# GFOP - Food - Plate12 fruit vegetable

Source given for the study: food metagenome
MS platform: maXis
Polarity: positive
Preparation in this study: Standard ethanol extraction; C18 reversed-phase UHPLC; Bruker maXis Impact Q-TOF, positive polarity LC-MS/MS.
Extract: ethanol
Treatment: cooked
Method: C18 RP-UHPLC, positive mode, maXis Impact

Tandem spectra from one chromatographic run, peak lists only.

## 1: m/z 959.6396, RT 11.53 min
{"mzs": [87.0441, 99.0805, 157.1257, 200.1220, 203.1275, 206.1408, 417.2450, 475.2883, 591.3762, 649.4167, 707.4553, 708.4633, 765.4984, 795.5378, 823.5261, 957.1619, 957.6594, 959.6417], "intensities": [4, 2, 3, 3, 2, 2, 4, 2, 3, 4, 5, 2, 2, 4, 2, 3, 4, 100]}

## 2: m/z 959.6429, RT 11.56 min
{"mzs": [87.0435, 117.0886, 157.1069, 175.1350, 233.1738, 417.2440, 475.2925, 593.3832, 649.4119, 707.4609, 765.4852, 823.5328, 957.1690, 957.6683, 959.6451], "intensities": [3, 3, 3, 3, 2, 4, 4, 3, 3, 6, 3, 5, 6, 4, 100]}

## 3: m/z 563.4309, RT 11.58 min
{"mzs": [155.1426, 271.1954, 282.2835, 285.2071, 293.1742, 299.2191, 310.3124, 321.1975, 369.2967, 397.3332, 453.3971, 454.3947, 475.3791, 510.5666, 561.3273, 561.3972, 563.4320], "intensities": [5, 4, 5, 6, 5, 11, 5, 7, 11, 4, 28, 10, 9, 4, 34, 8, 100]}

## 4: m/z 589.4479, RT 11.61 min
{"mzs": [479.4149, 501.4030, 587.4644, 587.5499, 589.4427], "intensities": [10, 6, 6, 10, 100]}

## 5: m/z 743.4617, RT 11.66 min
{"mzs": [121.0988, 135.1182, 148.9978, 167.0087, 183.0407, 261.2265, 323.1969, 335.2599, 465.2401, 466.2427, 469.2661, 487.2254, 573.4886, 574.4882, 595.4755, 599.5048, 600.5089, 601.5101, 617.4589, 618.4681, 619.4702, 620.4749, 621.4871, 622.4904, 639.4962, 743.4626], "intensities": [4, 3, 100, 9, 5, 4, 3, 4, 19, 4, 4, 6, 23, 8, 3, 66, 20, 5, 11, 4, 10, 4, 69, 20, 3, 59]}

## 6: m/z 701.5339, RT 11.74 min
{"mzs": [95.0859, 109.1011, 121.1017, 135.1183, 149.1316, 155.0142, 183.0434, 239.2369, 261.2218, 293.2088, 313.2754, 317.2478, 321.2425, 335.2615, 381.3021, 409.3293, 419.2790, 421.2888, 573.4905, 574.4940, 575.4979, 613.4861, 614.4840, 615.4980, 698.9612, 699.5098, 701.5352], "intensities": [2, 2, 4, 3, 3, 2, 6, 3, 4, 11, 9, 3, 4, 3, 4, 7, 4, 2, 65, 25, 7, 6, 2, 3, 2, 3, 100]}

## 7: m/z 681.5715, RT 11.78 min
{"mzs": [109.1028, 237.2159, 311.2579, 381.3005, 382.3043, 383.3182, 384.3232, 399.3168, 409.3338, 411.3416, 575.5065, 590.4874, 591.5065, 677.5336, 678.4189, 678.5386, 679.4150, 679.5407], "intensities": [3, 5, 4, 19, 10, 19, 7, 4, 21, 4, 16, 9, 7, 6, 6, 100, 4, 30]}

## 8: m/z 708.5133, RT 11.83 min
{"mzs": [439.2048, 495.2693, 496.2748, 497.2779, 551.3307, 552.3345, 553.3427, 607.3941, 608.3992, 609.4090, 663.4566, 664.4594, 665.4620, 705.5521, 708.5143], "intensities": [12, 57, 20, 5, 98, 32, 6, 96, 51, 6, 100, 45, 8, 6, 6]}

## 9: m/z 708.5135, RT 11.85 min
{"mzs": [407.3188, 409.3347, 439.2073, 495.1905, 495.2683, 496.2707, 497.2811, 551.3312, 552.3364, 553.3331, 607.3948, 608.3969, 609.4013, 663.4551, 664.4595, 665.4663, 705.5585], "intensities": [5, 4, 15, 3, 70, 20, 3, 90, 40, 5, 100, 44, 8, 99, 53, 7, 6]}

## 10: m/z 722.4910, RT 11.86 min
{"mzs": [95.0857, 123.1178, 135.1166, 148.9978, 183.0415, 239.2372, 261.2252, 265.2516, 317.2436, 335.2632, 339.2957, 439.2039, 465.2381, 495.2677, 496.2687, 497.2808, 551.3325, 552.3350, 553.3316, 573.4929, 574.4914, 595.4745, 596.4813, 597.4781, 599.5043, 600.5148, 607.3933, 608.3978, 609.3896, 613.4937, 663.4557, 664.4624, 665.4650, 685.4406, 686.4469, 722.4832], "intensities": [4, 4, 5, 72, 8, 5, 9, 5, 4, 6, 9, 14, 11, 81, 24, 4, 75, 30, 6, 29, 5, 50, 21, 7, 80, 14, 100, 36, 7, 5, 70, 30, 6, 86, 21, 24]}

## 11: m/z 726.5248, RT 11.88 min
{"mzs": [95.0867, 107.0861, 109.1019, 121.1000, 135.1177, 148.9974, 183.0413, 201.0543, 261.2228, 265.2536, 317.2471, 319.2274, 335.2592, 339.2908, 409.3345, 495.2674, 496.2756, 551.3348, 552.3344, 596.4711, 597.4855, 598.4893, 599.5056, 600.5096, 601.5159, 607.3900, 608.3977, 639.4979, 664.4568, 685.4391, 686.4443, 723.4893], "intensities": [5, 3, 4, 6, 7, 8, 7, 4, 9, 5, 5, 5, 10, 11, 3, 4, 8, 7, 10, 4, 10, 6, 100, 40, 13, 5, 6, 6, 7, 31, 18, 11]}

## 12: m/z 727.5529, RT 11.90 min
{"mzs": [109.1018, 121.1013, 135.1185, 149.1335, 155.0096, 183.0429, 261.2203, 262.2285, 265.2557, 317.2463, 319.2256, 335.2601, 339.2926, 409.3311, 410.3337, 445.2885, 598.5008, 599.4254, 599.5059, 600.5081, 601.5149, 639.5034, 640.4972, 685.4402, 686.4373, 724.5062, 725.4466, 725.5273, 727.5479], "intensities": [3, 6, 9, 4, 4, 9, 11, 3, 5, 3, 12, 6, 8, 7, 3, 4, 3, 6, 100, 45, 8, 4, 4, 16, 7, 3, 4, 3, 77]}
